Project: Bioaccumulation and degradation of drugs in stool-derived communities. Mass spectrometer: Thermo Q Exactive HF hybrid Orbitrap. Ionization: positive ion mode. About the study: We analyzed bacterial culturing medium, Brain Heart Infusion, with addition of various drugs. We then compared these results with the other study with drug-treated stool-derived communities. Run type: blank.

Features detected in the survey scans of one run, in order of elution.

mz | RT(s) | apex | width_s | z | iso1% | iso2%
179.4305 | 1 | 2.9e3 | 1 | - | - | -
104.9265 | 3 | 2.5e3 | 1 | - | - | -
206.7219 | 5 | 4.0e3 | 3 | - | - | -
118.4503 | 8 | 3.3e3 | 1 | - | - | -
104.9304 | 11 | 3.6e3 | 1 | - | - | -
100.9325 | 20 | 9.6e5 | 2 | - | - | -
95.9737 | 20 | 9.4e5 | 2 | - | - | -
130.0976 | 20 | 7.4e5 | 2 | - | - | -
462.7272 | 20 | 6.9e5 | 1 | - | - | -
212.0740 | 20 | 6.4e5 | 1 | - | - | -
114.9644 | 20 | 5.9e5 | 1 | - | - | -
147.9774 | 20 | 5.3e5 | 1 | - | - | -
107.0705 | 21 | 9.5e5 | 4 | - | - | -
327.9180 | 21 | 8.7e5 | 2 | - | - | -
291.8844 | 21 | 8.1e5 | 2 | - | - | -
130.9665 | 21 | 7.0e5 | 2 | - | - | -
98.9618 | 21 | 5.7e5 | 2 | - | - | -
334.8073 | 21 | 5.1e5 | 1 | - | - | -
96.9615 | 21 | 5.1e5 | 2 | - | - | -
314.8498 | 21 | 5.0e5 | 2 | - | - | -
279.1591 | 21 | 4.9e5 | 1 | - | - | -
163.9648 | 21 | 4.7e5 | 1 | - | - | -
368.7936 | 21 | 4.7e5 | 1 | - | - | -
195.1226 | 21 | 4.3e5 | 2 | - | - | -
503.7535 | 21 | 4.1e5 | 1 | - | - | -
210.0584 | 21 | 4.0e5 | 1 | - | - | -
112.9561 | 21 | 3.9e5 | 1 | - | - | -
174.9533 | 21 | 3.6e5 | 1 | - | - | -
185.9832 | 21 | 3.5e5 | 2 | - | - | -
142.9557 | 21 | 3.3e5 | 1 | - | - | -
218.1538 | 21 | 3.1e5 | 1 | - | - | -
96.9722 | 21 | 3.0e5 | 1 | - | - | -
151.0965 | 21 | 2.7e5 | 2 | - | - | -
171.1492 | 21 | 8.5e5 | 2 | - | - | -
188.9786 | 21 | 8.4e5 | 7 | - | - | -
129.9587 | 21 | 7.8e5 | 2 | - | - | -
116.1436 | 21 | 6.8e5 | 3 | - | - | -
130.0864 | 21 | 6.2e5 | 2 | - | - | -
137.0000 | 21 | 6.1e5 | 2 | - | - | -
355.8762 | 21 | 6.0e5 | 2 | - | - | -
400.8450 | 21 | 5.8e5 | 2 | - | - | -
70.0656 | 21 | 5.3e5 | 2 | - | - | -
125.9723 | 21 | 5.0e5 | 2 | - | - | -
313.9283 | 21 | 4.9e5 | 1 | - | - | -
377.8290 | 21 | 4.8e5 | 1 | - | - | -
158.1539 | 21 | 4.6e5 | 1 | - | - | -
207.1241 | 21 | 4.5e5 | 2 | - | - | -
202.1227 | 21 | 4.3e5 | 2 | - | - | -
152.9949 | 21 | 3.6e5 | 1 | - | - | -
150.0583 | 21 | 3.5e5 | 2 | - | - | -
403.8290 | 21 | 3.3e5 | 1 | - | - | -
137.9879 | 21 | 3.1e5 | 2 | - | - | -
128.0707 | 21 | 2.8e5 | 2 | - | - | -
130.0500 | 21 | 2.7e5 | 2 | - | - | -
61.0402 | 21 | 8.7e5 | 2 | - | - | -
433.8192 | 21 | 7.5e5 | 2 | - | - | -
201.9910 | 21 | 6.5e5 | 1 | - | - | -
107.5175 | 21 | 6.1e5 | 2 | - | - | -
228.0074 | 21 | 4.6e5 | 1 | - | - | -
341.9235 | 21 | 3.7e5 | 1 | - | - | -
160.9645 | 21 | 2.1e5 | 2 | - | - | -
175.1189 | 22 | 5.1e5 | 2 | - | - | -
442.3890 | 22 | 8.0e5 | 2 | - | - | -
191.1795 | 23 | 9.0e5 | 2 | - | - | -
400.3056 | 23 | 8.9e5 | 2 | - | - | -
328.2846 | 23 | 8.7e5 | 2 | - | - | -
337.2740 | 23 | 8.5e5 | 2 | - | - | -
151.1481 | 23 | 8.1e5 | 3 | - | - | -
325.2737 | 23 | 8.0e5 | 2 | - | - | -
265.2162 | 23 | 7.9e5 | 2 | - | - | -
403.2327 | 23 | 9.7e5 | 5 | - | - | -
281.2111 | 23 | 9.3e5 | 2 | - | - | -
474.3063 | 23 | 9.1e5 | 3 | - | - | -
416.3003 | 23 | 8.7e5 | 3 | - | - | -
207.1743 | 23 | 8.0e5 | 2 | - | - | -
456.4048 | 23 | 8.0e5 | 2 | - | - | -
239.2006 | 23 | 7.6e5 | 2 | - | - | -
339.2532 | 23 | 7.6e5 | 2 | - | - | -
137.1324 | 23 | 7.2e5 | 2 | - | - | -
386.3265 | 23 | 6.3e5 | 2 | - | - | -
504.2808 | 23 | 9.5e5 | 3 | - | - | -
135.1168 | 23 | 9.4e5 | 4 | - | - | -
127.1119 | 23 | 9.3e5 | 4 | - | - | -
402.2120 | 23 | 9.0e5 | 4 | - | - | -
360.2742 | 23 | 8.8e5 | 2 | - | - | -
534.3272 | 23 | 8.5e5 | 4 | - | - | -
299.2216 | 23 | 8.4e5 | 3 | - | - | -
532.3116 | 23 | 8.2e5 | 3 | - | - | -
163.1117 | 23 | 7.9e5 | 3 | - | - | -
344.2795 | 23 | 7.1e5 | 3 | - | - | -
446.3477 | 23 | 6.3e5 | 2 | - | - | -
353.2683 | 24 | 7.9e5 | 2 | - | - | -
264.1442 | 24 | 8.2e5 | 4 | - | - | -
367.2115 | 24 | 8.5e5 | 4 | - | - | -
427.2324 | 24 | 8.2e5 | 3 | - | - | -
147.1168 | 24 | 8.0e5 | 2 | - | - | -
374.1808 | 24 | 7.9e5 | 4 | - | - | -
339.2171 | 24 | 7.5e5 | 2 | - | - | -
383.2061 | 24 | 7.1e5 | 2 | - | - | -
369.1897 | 25 | 9.3e5 | 4 | - | - | -
